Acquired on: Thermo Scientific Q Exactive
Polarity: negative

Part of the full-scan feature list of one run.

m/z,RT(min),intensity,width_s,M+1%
137.986,4.22,1.4e5,19,-
152.046,4.22,1.1e5,11,-
209.154,4.22,9.1e4,9,-
78.986,4.22,8.7e4,10,-
145.087,4.22,8.1e4,16,-
138.056,4.22,7.2e4,10,-
352.213,4.22,7.1e4,17,-
201.103,4.22,6.7e4,6,-
112.999,4.22,6.6e4,10,-
108.021,4.22,6.1e4,23,-
236.165,4.22,6.0e4,6,-
269.248,4.22,5.9e4,15,-
209.067,4.22,5.9e4,9,-
221.121,4.22,5.7e4,14,-
147.989,4.22,3.8e4,6,-
173.072,4.24,3.9e5,7,-
118.066,4.24,3.2e5,9,-
166.051,4.24,3.0e5,7,-
135.945,4.24,2.8e5,16,-
181.017,4.24,2.7e5,17,11
99.009,4.24,1.9e5,16,-
240.028,4.24,1.6e5,7,-
330.919,4.24,1.5e5,7,-
253.144,4.24,1.5e5,7,-
391.288,4.24,1.3e5,12,-
196.025,4.24,1.3e5,16,-
160.043,4.24,1.2e5,6,-
156.066,4.24,1.2e5,7,-
137.940,4.24,1.1e5,17,-
158.028,4.24,1.1e5,9,-
200.093,4.24,9.3e4,7,-
180.030,4.24,9.2e4,11,-
84.009,4.24,9.2e4,10,-
227.165,4.24,7.4e4,7,-
113.024,4.24,6.8e4,10,-
309.170,4.24,6.6e4,16,-
332.916,4.24,6.0e4,9,-
91.022,4.24,6.0e4,16,-
144.100,4.24,5.9e4,16,-
71.013,4.24,5.5e4,115,-
100.004,4.24,5.2e4,9,-
156.045,4.24,5.1e4,7,-
227.041,4.24,5.1e4,7,-
183.139,4.24,5.0e4,6,-
141.046,4.24,5.0e4,13,-
311.168,4.24,4.3e4,14,-
99.020,4.24,3.9e4,36,-
155.082,4.26,4.4e5,7,-
131.037,4.26,4.0e5,7,-
271.228,4.26,3.8e5,6,-
329.152,4.26,3.7e5,7,18
345.087,4.26,3.5e5,7,-
131.069,4.26,3.4e5,7,-
165.019,4.26,3.4e5,9,-
162.019,4.26,3.4e5,9,-
116.928,4.26,2.7e5,28,-
165.055,4.26,2.7e5,7,-
299.259,4.26,2.7e5,7,-
187.054,4.26,2.6e5,7,-
149.024,4.26,2.5e5,16,-
92.928,4.26,2.4e5,6,-
256.019,4.26,2.3e5,6,-
92.050,4.26,1.9e5,7,-
189.067,4.26,1.8e5,11,-
155.108,4.26,1.6e5,7,-
281.041,4.26,1.4e5,6,-
94.925,4.26,1.4e5,6,-
131.050,4.26,1.4e5,6,-
213.149,4.26,1.3e5,6,-
88.004,4.26,1.3e5,14,-
173.004,4.26,1.2e5,4,-
199.134,4.26,1.1e5,7,-
141.092,4.26,1.1e5,9,-
203.046,4.26,9.2e4,7,-
122.976,4.26,9.0e4,19,-
119.947,4.26,8.8e4,9,-
312.908,4.26,8.5e4,10,-
127.076,4.26,8.5e4,9,-
94.030,4.26,8.2e4,29,-
168.030,4.26,8.0e4,14,-
250.072,4.26,7.9e4,6,-
185.082,4.26,7.9e4,14,-
96.970,4.26,7.6e4,7,-
170.082,4.26,7.3e4,6,-
178.051,4.26,7.2e4,9,-
166.014,4.26,7.0e4,11,-
185.039,4.26,6.9e4,7,-
177.030,4.26,6.8e4,17,-
311.223,4.26,6.7e4,6,-
163.015,4.26,6.7e4,7,-
173.118,4.26,6.6e4,10,-
215.082,4.26,5.9e4,7,-
270.207,4.26,5.7e4,7,-
175.051,4.26,5.6e4,7,-
327.181,4.26,5.4e4,16,-
114.019,4.26,5.3e4,28,-
169.833,4.26,5.1e4,9,-
276.978,4.26,5.0e4,7,-
112.004,4.26,5.0e4,17,-
103.040,4.26,4.8e4,16,-
112.015,4.26,4.3e4,46,-
113.061,4.26,4.3e4,9,-
159.102,4.26,4.2e4,11,-
167.836,4.26,4.1e4,7,-
200.056,4.26,4.0e4,7,-
211.134,4.26,3.9e4,17,-
285.207,4.26,3.9e4,10,-
120.056,4.26,3.9e4,112,-
87.045,4.29,4.4e5,106,-
279.098,4.29,4.4e5,7,-
267.090,4.29,4.4e5,7,-
85.029,4.29,4.3e5,9,-
235.181,4.29,4.3e5,6,-
184.061,4.29,4.2e5,9,-
255.171,4.29,3.1e5,6,-
790.539,4.29,2.9e5,4,46
98.025,4.29,2.9e5,82,-
233.002,4.29,2.5e5,6,-
214.072,4.29,2.5e5,4,-
762.507,4.29,2.4e5,4,49
195.088,4.29,2.3e5,4,-
255.054,4.29,2.0e5,6,-
738.507,4.29,2.0e5,4,41
183.041,4.29,1.9e5,6,-
196.061,4.29,1.7e5,4,-
140.035,4.29,1.5e5,9,-
124.040,4.29,1.4e5,6,-
161.035,4.29,1.4e5,11,-
373.115,4.29,1.4e5,4,-
764.524,4.29,1.4e5,4,-
84.020,4.29,1.4e5,6,-
150.056,4.29,1.3e5,9,-
185.035,4.29,1.3e5,6,-
185.118,4.29,1.2e5,7,-
742.538,4.29,1.1e5,4,-
170.046,4.29,1.0e5,7,-
126.019,4.29,9.5e4,9,-
176.035,4.29,8.6e4,10,-
167.035,4.29,8.4e4,14,-
192.030,4.29,7.8e4,9,-
157.087,4.29,7.2e4,95,-
122.025,4.29,7.0e4,16,-
201.113,4.29,6.9e4,7,-
187.097,4.29,6.7e4,7,-
139.015,4.29,6.3e4,16,-
248.034,4.29,6.2e4,6,-
315.254,4.29,6.1e4,10,-
125.035,4.29,5.8e4,11,-
139.076,4.29,5.5e4,25,-
178.014,4.29,5.0e4,14,-
191.046,4.29,5.0e4,10,-
169.087,4.29,4.9e4,73,-
186.067,4.29,4.8e4,6,-
313.238,4.29,4.7e4,9,-
134.025,4.29,4.6e4,22,-
113.035,4.29,4.6e4,29,-
112.040,4.29,4.3e4,45,-
111.009,4.29,4.2e4,94,-
168.066,4.29,4.1e4,30,-
127.040,4.29,4.0e4,25,-
189.030,4.29,3.9e4,14,-
165.078,4.31,2.2e5,7,-
154.051,4.31,2.1e5,6,-
132.868,4.31,1.7e5,14,-
215.015,4.31,1.6e5,10,-
263.115,4.31,1.1e5,6,-
134.865,4.31,1.0e5,14,-
134.866,4.31,7.4e4,14,-
137.083,4.31,5.4e4,6,-
122.072,4.31,4.4e4,6,-
297.134,4.34,4.7e4,10,-
146.908,4.36,2.6e5,66,-
870.586,4.36,1.7e5,9,52
148.906,4.36,1.1e5,29,-
224.803,4.36,6.9e4,10,-
894.585,4.36,4.4e4,7,-
892.606,4.36,3.9e4,7,-
868.606,4.38,1.6e5,9,62
194.906,4.38,1.2e5,65,-
279.092,4.38,5.6e4,12,-
866.554,4.38,4.4e4,6,-
864.575,4.38,4.3e4,7,-
86.025,4.41,1.3e5,147,-
840.575,4.41,1.1e5,9,47
842.554,4.41,9.1e4,7,53
232.924,4.41,7.1e4,10,-
149.944,4.41,6.0e4,19,-
306.103,4.41,5.2e4,10,-
96.009,4.43,1.1e5,127,-
336.898,4.43,1.0e5,57,-
212.068,4.43,6.5e4,96,-
286.912,4.43,5.4e4,9,-
846.585,4.43,3.9e4,10,-
106.041,4.46,1.1e5,6,-
251.097,4.46,8.6e4,7,-
281.107,4.46,5.8e4,7,-
844.606,4.46,4.3e4,9,53
168.056,4.48,8.0e4,22,-
93.009,4.48,4.2e4,221,-
405.906,4.51,2.6e5,10,27
406.430,4.51,1.7e5,7,35
488.170,4.51,1.7e5,9,28
464.125,4.51,8.7e4,9,-
295.086,4.51,7.3e4,9,-
835.322,4.51,6.2e4,9,47
816.575,4.51,6.0e4,9,55
172.061,4.51,5.2e4,10,-
158.126,4.51,5.1e4,17,-
119.035,4.51,4.5e4,60,-
818.554,4.51,4.4e4,9,-
406.426,4.53,2.3e5,9,26
378.130,4.53,8.6e4,11,38
378.136,4.53,5.4e4,9,-
502.155,4.53,5.2e4,9,-
200.056,4.53,4.5e4,14,-
144.066,4.53,4.5e4,80,-
490.149,4.53,3.8e4,10,-
181.062,4.55,3.9e5,9,8
366.161,4.55,2.3e5,9,26
258.921,4.55,1.7e5,60,-
405.909,4.55,1.4e5,10,-
95.010,4.55,1.1e5,12,-
137.027,4.55,3.9e4,65,-
119.059,4.55,3.9e4,16,-
130.931,4.58,2.1e5,14,-
132.929,4.58,1.0e5,13,-
78.986,4.58,8.4e4,10,-
188.905,4.58,4.4e4,66,-
146.082,4.60,5.8e4,7,-
99.006,4.62,1.3e5,65,-
166.983,4.62,1.2e5,62,-
173.957,4.62,9.5e4,57,-
300.968,4.62,8.5e4,59,-
100.985,4.62,5.7e4,60,-
155.947,4.62,5.3e4,75,-
197.093,4.62,4.4e4,87,-
257.925,4.62,4.1e4,59,-
94.951,4.65,1.1e5,31,-
278.000,4.65,9.5e4,59,-
72.009,4.65,6.3e4,121,-
105.960,4.70,5.3e4,187,-
235.953,4.75,3.6e5,49,-
194.940,4.75,6.1e4,40,-
124.051,4.82,1.8e5,10,-
222.990,4.85,6.4e4,59,-
105.989,4.85,5.5e4,142,-
176.983,4.87,6.5e4,59,-
105.038,4.92,1.1e5,108,-
155.027,4.92,7.4e4,139,-
313.931,4.92,4.4e4,44,-
109.040,4.94,3.3e5,38,6
205.062,4.97,1.5e5,10,-
95.010,4.97,8.3e4,22,-
236.953,4.97,4.2e4,62,-
94.951,4.99,1.0e5,9,-
193.071,5.04,4.7e4,13,-
136.040,5.07,1.8e5,16,-
215.837,5.07,7.7e4,44,-
298.913,5.07,4.5e4,43,-
209.045,5.09,1.2e5,47,-
147.946,5.09,1.2e5,47,-
247.120,5.09,1.1e5,22,12
148.906,5.09,1.1e5,12,-
134.973,5.09,8.0e4,47,-
159.009,5.12,7.9e4,44,-
110.025,5.17,1.2e5,15,-
157.997,5.17,9.1e4,27,-
242.176,5.17,6.1e4,43,-
184.061,5.19,4.9e4,33,-
156.991,5.19,4.6e4,79,-
335.125,5.24,2.0e5,24,-
283.083,5.24,1.0e5,31,17
94.951,5.24,9.1e4,9,-
305.114,5.24,5.6e4,22,-
221.104,5.26,1.1e5,65,-
147.066,5.26,9.6e4,44,-
224.165,5.26,4.6e4,36,-
224.803,5.29,1.1e5,41,-
95.010,5.29,9.7e4,27,-
147.032,5.29,5.7e4,88,-
226.801,5.29,5.2e4,33,-
220.179,5.29,4.2e4,146,-
146.966,5.31,1.3e5,41,-
121.944,5.31,4.5e4,21,-
119.947,5.34,1.5e5,21,-
286.912,5.34,6.6e4,15,-
149.043,5.34,6.3e4,94,-
74.962,5.34,5.0e4,24,-
210.931,5.36,3.3e5,21,-
158.124,5.36,8.7e4,28,-
209.934,5.36,7.6e4,21,-
111.020,5.36,6.0e4,100,-
250.981,5.39,2.4e5,15,-
327.077,5.39,1.4e5,44,14
252.978,5.39,8.3e4,16,-
371.101,5.39,6.9e4,21,21
225.026,5.41,1.5e5,18,-
171.832,5.41,6.7e4,37,-
314.905,5.41,5.6e4,21,-
234.048,5.41,5.0e4,24,-
150.886,5.41,4.7e4,24,-
293.028,5.41,4.5e4,15,-
125.899,5.44,1.9e5,81,-
206.082,5.44,7.9e4,48,-
219.175,5.46,2.7e5,153,-
173.004,5.49,3.1e5,10,-
329.152,5.49,3.0e5,18,17
223.029,5.49,1.7e5,18,-
312.908,5.49,1.5e5,22,21
207.047,5.49,6.3e4,46,-
152.883,5.49,5.5e4,21,-
203.034,5.51,2.4e5,13,-
275.981,5.51,6.8e4,15,-
205.031,5.51,6.8e4,13,-
323.011,5.51,5.9e4,12,-
210.033,5.51,5.3e4,16,-
125.035,5.51,4.6e4,15,-
160.051,5.51,4.1e4,42,-
330.919,5.54,4.4e5,21,21
128.999,5.54,3.4e5,22,-
276.978,5.54,3.1e5,13,14
130.996,5.54,2.3e5,22,-
167.836,5.54,2.2e5,27,-
136.891,5.54,1.8e5,19,-
227.023,5.54,5.8e4,16,-
337.071,5.54,5.6e4,19,-
97.965,5.54,5.5e4,22,-
137.986,5.54,5.4e4,28,-
246.056,5.54,5.0e4,15,-
212.031,5.54,4.5e4,16,-
240.054,5.54,4.5e4,18,-
169.834,5.56,1.7e5,27,-
144.035,5.56,1.1e5,55,-
329.922,5.56,1.0e5,21,-
108.902,5.56,7.4e4,60,-
146.032,5.56,6.9e4,63,-
135.895,5.56,5.7e4,18,-
220.971,5.56,4.0e4,71,-
118.001,5.59,1.1e5,60,-
158.126,5.61,5.6e4,66,-
174.964,5.61,4.9e4,54,-
214.028,5.61,4.2e4,51,-
116.004,5.64,1.7e5,68,-
170.051,5.66,6.8e4,100,-
157.998,5.66,5.4e4,20,-
172.048,5.66,4.2e4,99,-
171.004,5.69,7.8e4,90,-
169.007,5.71,8.8e4,87,-
158.871,5.79,1.3e5,70,-
224.007,5.81,1.2e5,77,-
226.004,5.81,5.5e4,80,-
125.946,5.84,1.8e5,15,-
222.010,5.91,9.2e4,84,-
235.120,5.91,3.9e4,29,-
301.107,5.94,1.2e5,30,17
160.868,5.94,6.6e4,73,-
158.126,5.94,3.8e4,24,-
157.998,5.96,4.7e4,13,-
335.125,6.06,9.7e4,27,-
158.124,6.06,5.0e4,30,-
333.109,6.06,4.0e4,68,-
371.101,6.09,6.0e4,33,25
236.033,6.14,5.0e4,27,-
223.054,6.16,3.8e4,93,-
125.946,6.26,3.2e5,27,-
157.998,6.29,3.9e4,15,-
168.136,6.41,1.7e5,9,-
167.996,6.43,1.7e5,9,-
173.072,6.50,1.1e5,19,-
123.064,6.50,5.9e4,30,-
125.946,6.53,4.4e5,17,-
151.062,6.53,7.4e4,56,-
149.997,6.55,9.7e4,17,-
248.973,6.55,6.3e4,231,-
332.153,6.58,4.7e4,32,-
168.136,6.60,2.7e5,14,9
227.087,6.60,1.3e5,22,-
345.126,6.60,6.8e4,22,-
658.665,6.60,5.6e4,23,-
108.045,6.62,2.2e5,39,-
204.136,6.62,5.5e4,30,-
295.183,6.62,4.7e4,29,-
120.045,6.62,4.6e4,45,-
309.171,6.62,4.3e4,46,-
170.071,6.65,1.4e5,29,-
169.064,6.65,9.3e4,35,-
121.053,6.65,7.2e4,36,-
446.652,6.65,4.1e4,22,-
203.042,6.67,1.1e5,29,-
360.120,6.67,6.9e4,34,-
135.048,6.67,6.1e4,48,-
676.332,6.67,3.9e4,9,-
136.040,6.70,6.4e4,56,-
331.149,6.72,2.1e5,40,-
221.154,6.72,1.4e5,40,21
242.078,6.72,5.4e4,59,-
204.135,6.72,4.7e4,25,-
278.054,6.72,3.9e4,88,-
837.505,6.72,3.8e4,26,-
213.052,6.74,1.4e5,39,-
